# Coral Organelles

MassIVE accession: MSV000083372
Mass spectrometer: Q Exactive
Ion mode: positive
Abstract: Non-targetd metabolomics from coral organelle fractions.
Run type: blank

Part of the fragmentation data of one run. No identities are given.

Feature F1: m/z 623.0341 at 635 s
| ProductMz | norm. int. % |
| :-: | :-: |
| 226.958 | 21 |
| 311.942 | 22 |
| 329.955 | 22 |
| 331.949 | 18 |
| 351.956 | 20 |
| 353.946 | 26 |
| 373.967 | 19 |
| 393.970 | 31 |
| 413.971 | 33 |
| 415.977 | 22 |
| 455.985 | 26 |
| 475.986 | 34 |
| 477.992 | 62 |
| 478.994 | 17 |
| 540.004 | 100 |
| 540.993 | 31 |
| 558.010 | 32 |
| 623.027 | 70 |

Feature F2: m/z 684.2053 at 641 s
| ProductMz | norm. int. % |
| :-: | :-: |
| 167.054 | 19 |
| 168.055 | 17 |
| 225.042 | 47 |
| 226.953 | 16 |
| 239.094 | 80 |
| 240.091 | 21 |
| 285.010 | 21 |
| 299.063 | 39 |
| 300.060 | 14 |
| 341.018 | 22 |
| 355.070 | 72 |
| 356.068 | 17 |
| 359.028 | 100 |
| 360.029 | 37 |
| 361.023 | 16 |
| 418.989 | 22 |
| 429.082 | 29 |
| 430.090 | 22 |

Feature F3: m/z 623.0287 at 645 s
| ProductMz | norm. int. % |
| :-: | :-: |
| 176.065 | 14 |
| 186.962 | 12 |
| 218.927 | 11 |
| 269.949 | 14 |
| 289.942 | 14 |
| 311.937 | 11 |
| 331.955 | 12 |
| 351.962 | 11 |
| 393.947 | 14 |
| 393.974 | 14 |
| 413.968 | 14 |
| 415.961 | 14 |
| 475.998 | 20 |
| 477.983 | 37 |
| 539.934 | 12 |
| 540.004 | 100 |
| 558.018 | 31 |
| 623.033 | 68 |

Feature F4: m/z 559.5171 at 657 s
| ProductMz | norm. int. % |
| :-: | :-: |
| 132.987 | 13 |
| 145.015 | 6 |
| 158.959 | 19 |
| 175.033 | 11 |
| 176.073 | 10 |
| 177.059 | 6 |
| 190.970 | 6 |
| 218.916 | 9 |
| 226.959 | 11 |
| 249.146 | 6 |
| 287.171 | 6 |
| 310.140 | 7 |
| 323.160 | 7 |
| 359.210 | 6 |
| 405.142 | 6 |
| 503.280 | 6 |
| 557.494 | 10 |
| 559.514 | 100 |

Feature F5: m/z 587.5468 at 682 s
| ProductMz | norm. int. % |
| :-: | :-: |
| 124.086 | 6 |
| 165.011 | 6 |
| 176.065 | 7 |
| 190.040 | 5 |
| 208.064 | 8 |
| 219.062 | 6 |
| 247.001 | 5 |
| 247.123 | 6 |
| 257.136 | 8 |
| 265.107 | 5 |
| 267.104 | 6 |
| 311.027 | 5 |
| 317.204 | 6 |
| 322.102 | 5 |
| 328.130 | 6 |
| 519.271 | 12 |
| 587.550 | 100 |

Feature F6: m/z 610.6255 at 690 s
| ProductMz | norm. int. % |
| :-: | :-: |
| 158.975 | 8 |
| 159.023 | 6 |
| 206.894 | 7 |
| 281.299 | 25 |
| 282.276 | 100 |
| 283.239 | 6 |
| 283.279 | 11 |
| 299.304 | 46 |
| 300.302 | 6 |
| 309.319 | 27 |
| 310.306 | 84 |
| 311.310 | 28 |
| 312.325 | 6 |
| 327.290 | 5 |
| 327.330 | 47 |
| 328.336 | 20 |
| 565.563 | 11 |
| 566.576 | 7 |

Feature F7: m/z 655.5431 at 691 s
| ProductMz | norm. int. % |
| :-: | :-: |
| 132.989 | 5 |
| 137.054 | 5 |
| 158.962 | 5 |
| 213.015 | 10 |
| 226.951 | 12 |
| 233.001 | 7 |
| 291.121 | 6 |
| 311.285 | 5 |
| 333.033 | 6 |
| 345.013 | 7 |
| 437.195 | 6 |
| 517.368 | 6 |
| 519.267 | 6 |
| 566.568 | 6 |
| 587.555 | 100 |
| 588.562 | 41 |
| 589.548 | 7 |
| 589.596 | 5 |

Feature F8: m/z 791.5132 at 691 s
| ProductMz | norm. int. % |
| :-: | :-: |
| 148.977 | 6 |
| 158.962 | 37 |
| 180.078 | 6 |
| 184.974 | 12 |
| 213.014 | 7 |
| 218.017 | 5 |
| 226.953 | 32 |
| 227.101 | 9 |
| 266.116 | 5 |
| 350.066 | 5 |
| 518.983 | 5 |
| 544.202 | 5 |
| 587.553 | 100 |
| 588.546 | 23 |
| 589.540 | 16 |
| 606.994 | 6 |
| 690.173 | 7 |
| 721.052 | 6 |

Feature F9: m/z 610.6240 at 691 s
| ProductMz | norm. int. % |
| :-: | :-: |
| 158.962 | 6 |
| 178.004 | 3 |
| 200.016 | 3 |
| 237.028 | 4 |
| 281.297 | 32 |
| 282.278 | 78 |
| 283.278 | 13 |
| 299.308 | 31 |
| 300.309 | 10 |
| 309.330 | 22 |
| 310.311 | 100 |
| 311.310 | 19 |
| 327.343 | 26 |
| 328.344 | 8 |
| 379.178 | 3 |
| 405.338 | 3 |
| 565.571 | 9 |
| 566.554 | 6 |

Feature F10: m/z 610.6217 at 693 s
| ProductMz | norm. int. % |
| :-: | :-: |
| 132.991 | 6 |
| 203.012 | 9 |
| 270.977 | 6 |
| 281.293 | 27 |
| 282.277 | 100 |
| 283.279 | 31 |
| 284.286 | 6 |
| 299.306 | 58 |
| 300.307 | 7 |
| 301.125 | 6 |
| 302.102 | 6 |
| 309.292 | 6 |
| 309.323 | 18 |
| 310.307 | 83 |
| 311.312 | 15 |
| 327.335 | 39 |
| 337.157 | 6 |
| 565.550 | 10 |

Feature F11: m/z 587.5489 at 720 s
| ProductMz | norm. int. % |
| :-: | :-: |
| 132.992 | 5 |
| 148.961 | 5 |
| 158.962 | 9 |
| 162.047 | 6 |
| 176.058 | 5 |
| 177.084 | 6 |
| 184.889 | 5 |
| 184.982 | 7 |
| 216.033 | 5 |
| 217.078 | 8 |
| 279.116 | 6 |
| 318.937 | 5 |
| 350.152 | 5 |
| 473.181 | 5 |
| 519.268 | 6 |
| 544.984 | 5 |
| 585.519 | 5 |
| 587.546 | 100 |

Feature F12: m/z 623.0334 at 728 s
| ProductMz | norm. int. % |
| :-: | :-: |
| 158.966 | 13 |
| 226.959 | 10 |
| 290.926 | 12 |
| 292.917 | 9 |
| 333.937 | 9 |
| 353.954 | 14 |
| 393.973 | 12 |
| 395.962 | 9 |
| 415.979 | 16 |
| 455.990 | 12 |
| 457.985 | 12 |
| 475.993 | 33 |
| 477.992 | 35 |
| 539.933 | 8 |
| 540.003 | 100 |
| 541.012 | 15 |
| 558.013 | 30 |
| 623.032 | 96 |

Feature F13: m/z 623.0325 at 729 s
| ProductMz | norm. int. % |
| :-: | :-: |
| 245.935 | 7 |
| 248.917 | 7 |
| 269.936 | 11 |
| 285.820 | 7 |
| 289.934 | 14 |
| 331.953 | 10 |
| 391.986 | 10 |
| 393.971 | 26 |
| 413.976 | 22 |
| 415.967 | 9 |
| 455.986 | 9 |
| 475.998 | 28 |
| 477.988 | 40 |
| 493.997 | 7 |
| 540.005 | 100 |
| 541.010 | 11 |
| 558.019 | 21 |
| 623.029 | 72 |

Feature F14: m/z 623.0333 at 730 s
| ProductMz | norm. int. % |
| :-: | :-: |
| 290.919 | 8 |
| 331.954 | 20 |
| 351.962 | 16 |
| 353.961 | 14 |
| 373.963 | 14 |
| 393.969 | 32 |
| 411.985 | 9 |
| 413.970 | 11 |
| 415.972 | 13 |
| 455.990 | 16 |
| 457.983 | 8 |
| 475.994 | 21 |
| 477.988 | 42 |
| 478.992 | 11 |
| 540.005 | 97 |
| 541.011 | 18 |
| 558.021 | 35 |
| 623.035 | 100 |

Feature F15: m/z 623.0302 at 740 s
| ProductMz | norm. int. % |
| :-: | :-: |
| 287.947 | 8 |
| 289.944 | 9 |
| 290.924 | 8 |
| 331.952 | 17 |
| 333.945 | 7 |
| 351.961 | 8 |
| 352.940 | 6 |
| 353.954 | 10 |
| 393.970 | 27 |
| 413.975 | 16 |
| 415.966 | 13 |
| 455.985 | 23 |
| 475.995 | 26 |
| 477.989 | 37 |
| 540.005 | 100 |
| 541.009 | 12 |
| 558.016 | 32 |
| 623.030 | 91 |

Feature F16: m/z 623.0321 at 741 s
| ProductMz | norm. int. % |
| :-: | :-: |
| 125.993 | 5 |
| 269.933 | 5 |
| 287.948 | 6 |
| 289.943 | 8 |
| 331.952 | 12 |
| 351.958 | 7 |
| 393.969 | 19 |
| 413.972 | 16 |
| 415.969 | 13 |
| 455.983 | 15 |
| 475.993 | 21 |
| 477.986 | 41 |
| 478.982 | 6 |
| 539.944 | 5 |
| 540.005 | 100 |
| 541.004 | 13 |
| 558.014 | 27 |
| 623.032 | 96 |

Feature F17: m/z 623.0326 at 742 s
| ProductMz | norm. int. % |
| :-: | :-: |
| 125.993 | 6 |
| 269.937 | 6 |
| 289.943 | 8 |
| 331.952 | 15 |
| 351.960 | 9 |
| 353.952 | 5 |
| 393.966 | 23 |
| 395.965 | 7 |
| 413.974 | 12 |
| 415.971 | 21 |
| 455.986 | 24 |
| 457.983 | 10 |
| 475.993 | 20 |
| 477.989 | 37 |
| 540.005 | 100 |
| 541.007 | 14 |
| 558.019 | 36 |
| 623.033 | 94 |

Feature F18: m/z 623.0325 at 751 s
| ProductMz | norm. int. % |
| :-: | :-: |
| 287.945 | 5 |
| 289.942 | 8 |
| 290.926 | 6 |
| 331.953 | 13 |
| 351.961 | 10 |
| 353.955 | 5 |
| 393.971 | 26 |
| 413.974 | 15 |
| 415.974 | 16 |
| 455.987 | 21 |
| 457.982 | 7 |
| 475.993 | 22 |
| 477.990 | 40 |
| 478.986 | 6 |
| 540.006 | 99 |
| 541.008 | 12 |
| 558.016 | 34 |
| 623.032 | 100 |

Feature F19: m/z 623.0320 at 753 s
| ProductMz | norm. int. % |
| :-: | :-: |
| 289.943 | 6 |
| 290.927 | 4 |
| 331.952 | 13 |
| 333.946 | 4 |
| 351.958 | 8 |
| 353.955 | 5 |
| 393.968 | 24 |
| 413.977 | 14 |
| 415.974 | 13 |
| 455.987 | 19 |
| 457.983 | 6 |
| 475.994 | 21 |
| 477.988 | 38 |
| 478.983 | 4 |
| 540.005 | 100 |
| 541.009 | 12 |
| 558.016 | 37 |
| 623.033 | 96 |

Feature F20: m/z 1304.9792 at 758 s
| ProductMz | norm. int. % |
| :-: | :-: |
| 282.885 | 5 |
| 622.032 | 2 |
| 683.952 | 13 |
| 684.950 | 2 |
| 685.956 | 5 |
| 701.862 | 3 |
| 701.964 | 100 |
| 702.965 | 15 |
| 703.957 | 47 |
| 704.967 | 6 |
| 711.959 | 9 |
| 713.954 | 4 |
| 724.982 | 6 |
| 726.977 | 2 |
| 1304.986 | 16 |

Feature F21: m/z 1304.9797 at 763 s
| ProductMz | norm. int. % |
| :-: | :-: |
| 266.916 | 2 |
| 278.897 | 2 |
| 282.888 | 5 |
| 622.016 | 3 |
| 681.944 | 3 |
| 683.950 | 15 |
| 685.937 | 6 |
| 686.964 | 3 |
| 701.856 | 4 |
| 701.961 | 100 |
| 702.969 | 18 |
| 703.960 | 49 |
| 704.968 | 9 |
| 711.958 | 11 |
| 713.961 | 5 |
| 724.982 | 7 |
| 1232.063 | 2 |
| 1304.973 | 13 |

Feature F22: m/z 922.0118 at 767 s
| ProductMz | norm. int. % |
| :-: | :-: |
| 159.975 | 3 |
| 178.981 | 4 |
| 210.934 | 3 |
| 243.841 | 3 |
| 257.905 | 4 |
| 264.917 | 7 |
| 276.906 | 4 |
| 282.886 | 7 |
| 301.129 | 6 |
| 517.026 | 3 |
| 621.910 | 3 |
| 622.024 | 11 |
| 659.454 | 3 |
| 739.991 | 4 |
| 776.084 | 3 |
| 845.010 | 3 |
| 854.385 | 4 |
| 922.016 | 100 |

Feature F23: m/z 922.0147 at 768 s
| ProductMz | norm. int. % |
| :-: | :-: |
| 160.965 | 3 |
| 236.886 | 3 |
| 280.889 | 4 |
| 282.882 | 3 |
| 284.929 | 3 |
| 288.873 | 5 |
| 569.648 | 4 |
| 575.776 | 3 |
| 597.632 | 4 |
| 622.043 | 7 |
| 642.777 | 3 |
| 677.977 | 7 |
| 701.618 | 3 |
| 705.985 | 4 |
| 721.931 | 3 |
| 790.000 | 9 |
| 826.469 | 3 |
| 922.011 | 100 |

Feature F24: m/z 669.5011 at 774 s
| ProductMz | norm. int. % |
| :-: | :-: |
| 240.981 | 2 |
| 287.849 | 2 |
| 477.980 | 3 |
| 478.968 | 2 |
| 491.732 | 2 |
| 526.689 | 2 |
| 539.999 | 5 |
| 570.329 | 2 |
| 602.011 | 13 |
| 622.023 | 100 |
| 623.029 | 16 |
| 624.043 | 2 |
| 667.028 | 2 |

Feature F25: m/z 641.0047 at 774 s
| ProductMz | norm. int. % |
| :-: | :-: |
| 236.897 | 13 |
| 408.763 | 15 |
| 457.708 | 13 |
| 505.831 | 14 |
| 531.348 | 17 |
| 567.212 | 14 |
| 582.021 | 20 |
| 601.977 | 23 |
| 602.029 | 100 |
| 604.045 | 14 |
| 622.022 | 21 |
| 631.007 | 16 |
| 635.711 | 14 |
| 640.999 | 32 |

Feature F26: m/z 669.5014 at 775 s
| ProductMz | norm. int. % |
| :-: | :-: |
| 140.995 | 2 |
| 299.062 | 2 |
| 528.656 | 3 |
| 539.998 | 15 |
| 558.025 | 3 |
| 602.011 | 7 |
| 621.901 | 2 |
| 622.027 | 100 |
| 623.033 | 15 |
| 624.054 | 2 |
| 641.000 | 2 |

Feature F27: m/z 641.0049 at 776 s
| ProductMz | norm. int. % |
| :-: | :-: |
| 139.069 | 9 |
| 157.000 | 10 |
| 184.163 | 9 |
| 318.874 | 10 |
| 473.993 | 9 |
| 480.890 | 8 |
| 484.381 | 9 |
| 522.754 | 10 |
| 528.901 | 9 |
| 539.989 | 21 |
| 571.718 | 13 |
| 574.598 | 13 |
| 579.857 | 9 |
| 582.013 | 13 |
| 602.017 | 100 |
| 603.032 | 27 |
| 622.023 | 20 |

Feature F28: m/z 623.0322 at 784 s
| ProductMz | norm. int. % |
| :-: | :-: |
| 289.942 | 9 |
| 290.927 | 4 |
| 331.951 | 12 |
| 333.948 | 5 |
| 351.957 | 9 |
| 353.955 | 5 |
| 393.969 | 20 |
| 395.967 | 5 |
| 413.976 | 15 |
| 415.972 | 14 |
| 455.987 | 20 |
| 457.983 | 8 |
| 475.993 | 21 |
| 477.990 | 39 |
| 540.006 | 100 |
| 541.008 | 13 |
| 558.016 | 30 |
| 623.033 | 90 |

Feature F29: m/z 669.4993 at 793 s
| ProductMz | norm. int. % |
| :-: | :-: |
| 152.056 | 4 |
| 167.942 | 4 |
| 227.941 | 5 |
| 270.975 | 4 |
| 299.994 | 5 |
| 475.960 | 4 |
| 482.782 | 4 |
| 540.017 | 8 |
| 541.995 | 4 |
| 562.016 | 6 |
| 602.016 | 21 |
| 621.941 | 10 |
| 622.029 | 100 |
| 623.016 | 26 |
| 624.041 | 8 |
| 630.890 | 4 |
| 647.945 | 6 |
| 650.004 | 6 |

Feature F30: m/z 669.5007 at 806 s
| ProductMz | norm. int. % |
| :-: | :-: |
| 349.948 | 3 |
| 351.965 | 4 |
| 416.940 | 3 |
| 494.009 | 4 |
| 540.007 | 12 |
| 541.017 | 3 |
| 602.022 | 29 |
| 621.812 | 3 |
| 621.970 | 15 |
| 622.028 | 100 |
| 623.036 | 15 |
| 624.033 | 6 |
| 628.980 | 5 |
| 641.021 | 4 |

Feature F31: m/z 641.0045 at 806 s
| ProductMz | norm. int. % |
| :-: | :-: |
| 304.887 | 6 |
| 416.996 | 8 |
| 455.994 | 10 |
| 475.238 | 8 |
| 508.768 | 6 |
| 518.009 | 7 |
| 540.005 | 8 |
| 582.003 | 14 |
| 601.011 | 7 |
| 602.023 | 100 |
| 603.020 | 22 |
| 604.025 | 15 |
| 621.990 | 6 |
| 622.029 | 7 |
| 640.995 | 18 |

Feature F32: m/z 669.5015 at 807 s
| ProductMz | norm. int. % |
| :-: | :-: |
| 155.012 | 2 |
| 239.101 | 2 |
| 316.988 | 3 |
| 392.772 | 3 |
| 413.976 | 3 |
| 455.997 | 3 |
| 519.697 | 2 |
| 519.984 | 3 |
| 540.007 | 6 |
| 573.943 | 2 |
| 602.017 | 18 |
| 619.946 | 2 |
| 621.932 | 4 |
| 622.028 | 100 |
| 623.034 | 17 |
| 635.986 | 3 |
| 640.986 | 5 |
| 648.993 | 5 |

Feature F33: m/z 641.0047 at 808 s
| ProductMz | norm. int. % |
| :-: | :-: |
| 326.153 | 7 |
| 393.987 | 7 |
| 404.907 | 9 |
| 518.007 | 18 |
| 540.008 | 11 |
| 567.247 | 8 |
| 601.943 | 9 |
| 602.026 | 100 |
| 603.012 | 14 |
| 633.027 | 9 |

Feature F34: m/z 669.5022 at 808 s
| ProductMz | norm. int. % |
| :-: | :-: |
| 256.928 | 3 |
| 290.995 | 3 |
| 303.807 | 4 |
| 477.971 | 4 |
| 477.996 | 7 |
| 539.983 | 3 |
| 540.019 | 3 |
| 550.795 | 3 |
| 602.028 | 13 |
| 622.030 | 100 |
| 623.033 | 13 |
| 624.038 | 5 |
| 638.974 | 4 |
| 640.991 | 4 |
| 649.524 | 3 |

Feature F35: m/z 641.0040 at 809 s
| ProductMz | norm. int. % |
| :-: | :-: |
| 318.001 | 4 |
| 359.004 | 5 |
| 477.967 | 5 |
| 480.978 | 5 |
| 514.747 | 4 |
| 518.003 | 7 |
| 520.004 | 6 |
| 537.957 | 4 |
| 582.022 | 6 |
| 602.023 | 100 |
| 603.033 | 11 |
| 604.029 | 5 |
| 622.011 | 5 |
| 622.043 | 5 |
| 641.001 | 5 |

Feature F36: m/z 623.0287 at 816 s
| ProductMz | norm. int. % |
| :-: | :-: |
| 269.936 | 5 |
| 287.944 | 6 |
| 289.940 | 6 |
| 291.935 | 5 |
| 331.950 | 12 |
| 351.957 | 8 |
| 393.968 | 22 |
| 413.972 | 16 |
| 415.971 | 13 |
| 455.985 | 18 |
| 457.981 | 6 |
| 475.989 | 21 |
| 477.987 | 39 |
| 478.982 | 4 |
| 540.002 | 100 |
| 541.005 | 10 |
| 558.012 | 33 |
| 623.027 | 82 |

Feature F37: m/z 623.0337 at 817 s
| ProductMz | norm. int. % |
| :-: | :-: |
| 287.943 | 5 |
| 289.942 | 7 |
| 290.927 | 5 |
| 331.950 | 13 |
| 351.957 | 8 |
| 353.954 | 5 |
| 393.968 | 23 |
| 395.966 | 5 |
| 413.974 | 13 |
| 415.969 | 15 |
| 455.983 | 17 |
| 457.981 | 7 |
| 475.990 | 24 |
| 477.986 | 37 |
| 540.003 | 100 |
| 541.008 | 9 |
| 558.013 | 35 |
| 623.028 | 96 |

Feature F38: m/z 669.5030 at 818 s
| ProductMz | norm. int. % |
| :-: | :-: |
| 172.929 | 4 |
| 206.968 | 4 |
| 266.992 | 4 |
| 372.933 | 4 |
| 373.962 | 5 |
| 393.963 | 6 |
| 433.978 | 4 |
| 466.872 | 5 |
| 489.957 | 4 |
| 540.004 | 19 |
| 558.007 | 6 |
| 601.947 | 4 |
| 602.019 | 14 |
| 603.780 | 4 |
| 622.027 | 100 |
| 623.039 | 22 |
| 641.017 | 12 |
| 648.978 | 4 |

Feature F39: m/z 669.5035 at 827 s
| ProductMz | norm. int. % |
| :-: | :-: |
| 274.928 | 5 |
| 288.009 | 6 |
| 291.936 | 5 |
| 415.984 | 5 |
| 435.874 | 5 |
| 455.987 | 6 |
| 477.989 | 12 |
| 520.011 | 5 |
| 540.012 | 16 |
| 558.017 | 6 |
| 602.020 | 23 |
| 621.223 | 5 |
| 621.938 | 5 |
| 622.029 | 100 |
| 622.981 | 5 |
| 623.033 | 16 |
| 624.026 | 8 |
| 638.989 | 5 |

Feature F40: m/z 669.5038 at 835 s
| ProductMz | norm. int. % |
| :-: | :-: |
| 168.007 | 5 |
| 302.989 | 6 |
| 356.867 | 5 |
| 391.992 | 6 |
| 410.850 | 5 |
| 477.981 | 9 |
| 539.936 | 6 |
| 539.995 | 9 |
| 558.022 | 5 |
| 602.024 | 28 |
| 621.938 | 4 |
| 622.033 | 100 |
| 623.040 | 19 |
| 639.019 | 5 |
| 640.996 | 7 |

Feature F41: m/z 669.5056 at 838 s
| ProductMz | norm. int. % |
| :-: | :-: |
| 244.892 | 5 |
| 540.011 | 4 |
| 582.007 | 5 |
| 602.030 | 15 |
| 602.214 | 5 |
| 603.029 | 6 |
| 622.030 | 100 |
| 623.025 | 11 |
| 626.133 | 4 |
| 638.979 | 4 |
| 640.985 | 7 |
| 648.984 | 7 |
| 666.741 | 4 |

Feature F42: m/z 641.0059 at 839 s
| ProductMz | norm. int. % |
| :-: | :-: |
| 292.924 | 5 |
| 393.031 | 5 |
| 393.966 | 5 |
| 413.264 | 4 |
| 414.914 | 5 |
| 432.001 | 4 |
| 480.998 | 5 |
| 521.025 | 5 |
| 576.578 | 5 |
| 601.887 | 6 |
| 602.025 | 100 |
| 603.036 | 19 |
| 623.991 | 5 |

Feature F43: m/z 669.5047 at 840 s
| ProductMz | norm. int. % |
| :-: | :-: |
| 149.946 | 5 |
| 251.963 | 5 |
| 373.981 | 4 |
| 475.982 | 6 |
| 477.977 | 6 |
| 499.750 | 4 |
| 540.008 | 20 |
| 562.029 | 4 |
| 602.021 | 25 |
| 621.914 | 5 |
| 622.029 | 100 |
| 623.040 | 7 |

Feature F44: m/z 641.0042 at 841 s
| ProductMz | norm. int. % |
| :-: | :-: |
| 278.886 | 4 |
| 372.954 | 4 |
| 373.938 | 5 |
| 478.983 | 5 |
| 518.004 | 5 |
| 540.021 | 4 |
| 541.002 | 5 |
| 542.012 | 4 |
| 582.002 | 6 |
| 599.932 | 4 |
| 602.023 | 100 |
| 603.023 | 16 |
| 604.021 | 6 |
| 613.282 | 5 |
| 641.006 | 17 |
